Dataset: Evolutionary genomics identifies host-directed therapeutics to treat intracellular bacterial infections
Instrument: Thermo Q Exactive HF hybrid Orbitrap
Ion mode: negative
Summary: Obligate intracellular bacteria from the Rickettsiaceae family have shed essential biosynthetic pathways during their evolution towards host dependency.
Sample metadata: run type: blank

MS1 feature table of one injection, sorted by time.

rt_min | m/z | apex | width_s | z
1.54 | 221.9028 | 2.0e5 | 18 | -
1.54 | 158.8466 | 1.7e5 | 18 | -
1.54 | 205.8396 | 1.4e5 | 11 | -
1.54 | 207.8366 | 1.3e5 | 7 | -
1.54 | 317.8301 | 1.1e5 | 10 | -
1.54 | 219.8453 | 1.1e5 | 10 | -
1.54 | 129.0417 | 7.3e4 | 5 | -
1.55 | 116.9285 | 4.8e5 | 10 | -
1.55 | 299.9190 | 1.5e5 | 18 | -
1.55 | 215.8684 | 1.0e5 | 7 | -
1.55 | 299.8661 | 6.2e4 | 10 | -
1.55 | 117.9286 | 5.9e4 | 5 | -
1.56 | 240.1008 | 7.7e4 | 5 | -
1.56 | 163.8974 | 5.5e4 | 6 | -
1.56 | 97.0659 | 4.1e5 | 6 | 1
1.56 | 173.9260 | 1.6e5 | 8 | -
1.56 | 315.8331 | 1.5e5 | 12 | -
1.56 | 265.8509 | 1.3e5 | 14 | -
1.56 | 236.0961 | 9.3e4 | 8 | -
1.56 | 261.8925 | 6.6e4 | 7 | -
1.56 | 217.8654 | 5.6e4 | 10 | -
1.57 | 159.0662 | 5.5e5 | 7 | -
1.57 | 91.0193 | 1.9e5 | 2 | -
1.57 | 143.0348 | 1.9e5 | 5 | -
1.57 | 221.8423 | 8.2e4 | 8 | -
1.57 | 152.9862 | 7.1e4 | 4 | -
1.57 | 284.9389 | 6.0e4 | 7 | -
1.58 | 149.0029 | 5.8e4 | 20 | -
1.59 | 101.0244 | 2.4e5 | 23 | -
1.59 | 267.8479 | 8.5e4 | 10 | -
1.59 | 99.0451 | 7.8e4 | 5 | -
1.59 | 112.9643 | 6.8e4 | 5 | -
1.59 | 113.0086 | 6.2e4 | 6 | -
1.61 | 339.8382 | 2.1e5 | 20 | -
1.61 | 83.0251 | 1.6e5 | 17 | -
1.61 | 285.9085 | 5.2e4 | 17 | -
1.61 | 173.0818 | 7.4e5 | 6 | 1
1.61 | 259.8161 | 2.6e5 | 16 | -
1.61 | 91.0200 | 2.2e5 | 5 | -
1.61 | 209.0041 | 1.0e5 | 23 | -
